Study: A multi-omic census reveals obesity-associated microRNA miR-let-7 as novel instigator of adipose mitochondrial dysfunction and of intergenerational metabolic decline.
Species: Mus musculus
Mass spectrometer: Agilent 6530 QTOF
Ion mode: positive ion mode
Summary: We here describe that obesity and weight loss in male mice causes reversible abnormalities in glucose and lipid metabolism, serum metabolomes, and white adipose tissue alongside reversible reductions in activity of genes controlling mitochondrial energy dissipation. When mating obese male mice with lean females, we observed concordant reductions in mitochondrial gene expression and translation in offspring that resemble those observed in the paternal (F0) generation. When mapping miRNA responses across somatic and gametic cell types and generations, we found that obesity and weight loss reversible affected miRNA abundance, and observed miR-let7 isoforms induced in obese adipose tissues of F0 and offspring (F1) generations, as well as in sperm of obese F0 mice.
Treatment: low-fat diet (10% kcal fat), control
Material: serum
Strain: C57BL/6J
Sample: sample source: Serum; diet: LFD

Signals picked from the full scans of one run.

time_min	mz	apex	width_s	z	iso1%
1.38	110.013	9.1e2	2	-	-
1.38	227.012	8.4e2	3	-	-
1.38	151.195	7.0e2	2	-	-
1.38	295.065	3.6e3	2	1	32
1.38	233.985	3.1e3	2	-	-
1.38	160.132	3.0e3	7	-	-
1.38	63.044	2.1e3	2	-	-
1.38	61.010	1.8e3	2	-	-
1.38	45.034	1.2e3	3	-	-
1.38	246.055	1.1e3	2	-	-
1.38	168.029	1.0e3	4	-	-
1.38	427.086	8.9e2	5	-	-
1.38	114.995	7.4e2	2	-	-
1.39	126.022	2.0e3	4	-	-
1.39	200.035	1.7e3	1	-	-
1.39	174.035	1.2e3	2	-	-
1.39	427.013	1.6e3	2	-	-
1.39	186.075	1.6e3	4	-	-
1.39	74.061	1.0e3	3	-	-
1.39	335.976	8.8e2	5	-	-
1.39	345.129	8.8e2	1	-	-
1.40	131.034	2.2e3	2	-	-
1.40	405.027	1.7e3	2	-	-
1.40	356.951	1.1e3	5	-	-
1.40	900.995	9.2e2	4	-	-
1.40	784.966	8.1e2	3	-	-
1.40	179.055	7.3e2	3	-	-
1.40	252.972	3.4e3	5	-	-
1.40	665.013	3.3e3	3	-	-
1.40	879.024	1.5e3	3	-	-
1.40	570.960	1.1e3	3	-	-
1.40	659.004	9.4e2	3	-	-
1.40	910.959	8.3e2	3	-	-
1.40	86.060	8.0e2	2	-	-
1.40	190.124	7.4e2	3	-	-
1.40	680.981	7.1e2	4	-	-
1.41	156.075	2.1e3	5	-	-
1.41	120.067	1.5e3	7	-	-
1.41	351.054	1.4e3	2	-	-
1.41	258.111	1.1e3	4	-	-
1.41	112.051	1.1e3	3	-	-
1.41	309.033	9.5e2	2	-	-
1.41	459.960	9.0e2	3	-	-
1.41	673.962	8.6e2	2	-	-
1.42	280.140	3.6e3	3	-	-
1.42	212.011	3.3e3	4	-	-
1.42	175.116	2.8e3	4	-	-
1.42	130.084	2.3e3	5	-	-
1.42	674.970	2.2e3	4	1	33
1.42	43.019	1.9e3	3	-	-
1.42	623.029	1.7e3	3	1	23
1.42	243.084	1.5e3	3	-	-
1.42	68.998	1.3e3	3	-	-
1.42	328.989	1.1e3	3	-	-
1.42	520.977	1.1e3	3	-	-
1.42	164.091	9.7e2	8	-	-
1.42	658.997	9.0e2	3	-	-
1.42	673.970	8.6e2	3	-	-
1.42	227.106	8.5e2	2	-	-
1.42	344.929	8.2e2	4	-	-
1.42	442.981	8.2e2	2	-	-
1.42	111.008	3.4e3	3	-	-
1.42	294.104	3.1e3	2	-	-
1.42	423.009	3.0e3	4	-	-
1.42	469.106	2.9e3	3	-	-
1.42	274.094	2.3e3	4	-	-
1.42	334.967	2.1e3	4	-	-
1.42	158.153	1.7e3	3	-	-
1.42	548.975	1.6e3	4	-	-
1.42	652.987	1.6e3	2	1	36
1.42	645.012	1.5e3	3	-	-
1.42	238.002	1.4e3	4	-	-
1.42	436.985	1.3e3	3	-	-
1.42	888.977	1.1e3	3	1	43
1.42	491.090	1.1e3	2	-	-
1.42	308.522	1.1e3	2	-	-
1.42	393.983	1.0e3	3	-	-
1.43	416.036	2.0e3	2	-	-
1.43	645.021	1.5e3	3	1	33
1.43	378.084	1.0e3	2	-	-
1.43	460.962	3.3e3	4	-	-
1.43	637.017	2.5e3	3	-	-
1.43	431.007	2.4e3	3	-	-
1.43	400.066	2.1e3	2	-	-
1.43	444.996	1.9e3	4	-	-
1.43	644.039	9.9e2	2	-	-
1.43	42.035	8.9e2	7	-	-
1.43	463.981	7.8e2	3	-	-
1.43	638.011	7.3e2	3	-	-
1.44	307.024	4.2e3	5	-	-
1.44	136.507	1.7e3	5	-	-
1.44	262.998	1.5e3	2	-	-
1.44	666.018	6.8e2	2	-	-
1.44	148.095	3.3e3	2	-	-
1.44	136.510	1.9e3	3	-	-
1.44	442.002	1.8e3	3	-	-
1.44	427.018	1.4e3	4	-	-
1.44	340.067	1.0e3	4	-	-
1.44	113.964	1.0e3	5	-	-
1.44	256.126	8.0e2	2	-	-
1.45	126.055	3.3e3	3	-	-
1.45	341.175	3.3e3	2	3	62
1.45	511.256	1.8e3	3	2	47
1.45	96.046	1.0e3	2	-	-
1.45	397.054	9.6e2	3	-	-
1.45	231.150	8.8e2	3	-	-
1.45	272.007	1.5e3	6	-	-
1.45	420.019	1.1e3	3	-	-
1.45	158.041	9.7e2	2	-	-
1.45	397.060	7.6e2	4	-	-
1.45	124.093	7.4e2	3	-	-
1.46	166.087	2.9e3	2	-	-
1.47	263.000	9.2e2	4	-	-
1.47	127.041	8.1e2	5	-	-
1.47	148.002	6.9e2	4	-	-
1.47	88.076	1.0e3	8	-	-
1.47	420.198	8.3e2	3	-	-
1.48	134.081	2.6e3	4	-	-
1.48	319.064	2.5e3	4	-	-
1.48	679.103	1.6e3	4	-	-
1.48	755.088	9.0e2	2	-	-
1.48	673.086	7.5e2	3	1	67
1.48	829.141	7.4e2	2	-	-
1.48	326.559	7.4e2	4	-	-
1.48	765.053	7.2e2	2	-	-
1.48	749.080	7.0e2	2	-	-
1.49	657.122	3.9e3	3	1	33
1.49	334.046	3.9e3	2	-	-
1.49	651.110	2.9e3	3	-	-
1.49	275.568	2.0e3	4	-	-
1.49	139.050	1.9e3	2	-	-
1.49	334.543	1.6e3	2	2	58
1.49	177.032	1.3e3	3	-	-
1.49	179.048	1.0e3	2	-	-
1.49	203.118	9.7e2	3	-	-
1.49	103.041	9.0e2	8	-	-
1.49	308.273	8.6e2	2	-	-
1.49	711.122	8.3e2	3	-	-
1.49	659.107	8.2e2	4	-	-
1.49	666.077	8.2e2	3	-	-
1.49	242.115	2.2e3	2	-	-
1.49	136.041	1.6e3	2	-	-
1.49	355.072	1.6e3	2	-	-
1.49	689.060	1.1e3	4	-	-
1.49	123.055	9.3e2	3	-	-
1.50	241.154	3.0e3	5	-	-
1.50	298.570	8.6e2	2	-	-
1.50	103.037	8.5e2	8	-	-
1.50	255.092	7.2e2	2	-	-
1.50	339.156	3.4e3	2	1	22
1.50	121.140	3.1e3	15	-	-
1.50	326.058	3.1e3	3	-	-
1.50	680.105	6.9e2	3	-	-
1.51	199.069	2.5e3	3	-	-
1.51	230.986	1.3e3	4	-	-
1.51	133.515	8.9e2	1	-	-
1.51	190.030	8.4e2	2	-	-
1.51	125.528	8.3e2	2	-	-
1.52	229.976	2.9e3	2	-	-
1.52	260.975	2.1e3	2	-	-
1.52	303.053	1.5e3	2	-	-
1.52	348.989	1.4e3	2	-	-
1.52	281.073	1.3e3	1	-	-
1.52	91.018	1.3e3	2	-	-
1.52	306.154	1.2e3	2	-	-
1.52	283.091	1.2e3	3	-	-
1.52	426.080	8.8e2	2	-	-
1.52	219.944	8.7e2	2	-	-
1.52	214.002	8.6e2	5	-	-
1.52	271.002	1.6e3	2	-	-
1.52	197.004	1.1e3	1	-	-
1.52	98.990	1.0e3	2	-	-
1.52	325.040	9.0e2	1	-	-
1.52	224.995	8.3e2	2	-	-
1.53	240.098	2.8e3	3	-	-
1.53	174.023	2.4e3	2	-	-
1.53	142.947	1.2e3	3	-	-
1.53	231.053	8.1e2	3	-	-
1.53	192.068	2.5e3	2	-	-
1.54	206.039	1.1e3	3	-	-
1.55	175.020	1.8e3	5	-	-
1.55	131.932	1.3e3	3	-	-
1.55	120.067	1.1e3	5	-	-
1.55	158.963	1.7e3	6	-	-
1.55	344.134	1.6e3	2	-	-
1.55	120.064	1.4e3	5	-	-
1.55	167.015	1.0e3	8	-	-
1.56	158.004	3.7e3	4	-	-
1.56	156.065	1.9e3	6	-	-
1.56	417.244	7.5e2	1	-	-
1.56	230.157	1.1e3	3	-	-
1.56	133.927	6.9e2	20	-	-
1.57	121.139	3.7e3	19	-	-
1.57	131.929	1.8e3	12	-	-
1.57	224.127	1.2e3	2	-	-
1.57	98.984	1.2e3	10	-	-
1.57	210.985	7.4e2	5	-	-
1.58	388.113	2.0e3	2	2	45
1.58	174.034	1.8e3	7	-	-
1.58	202.029	1.5e3	6	-	-
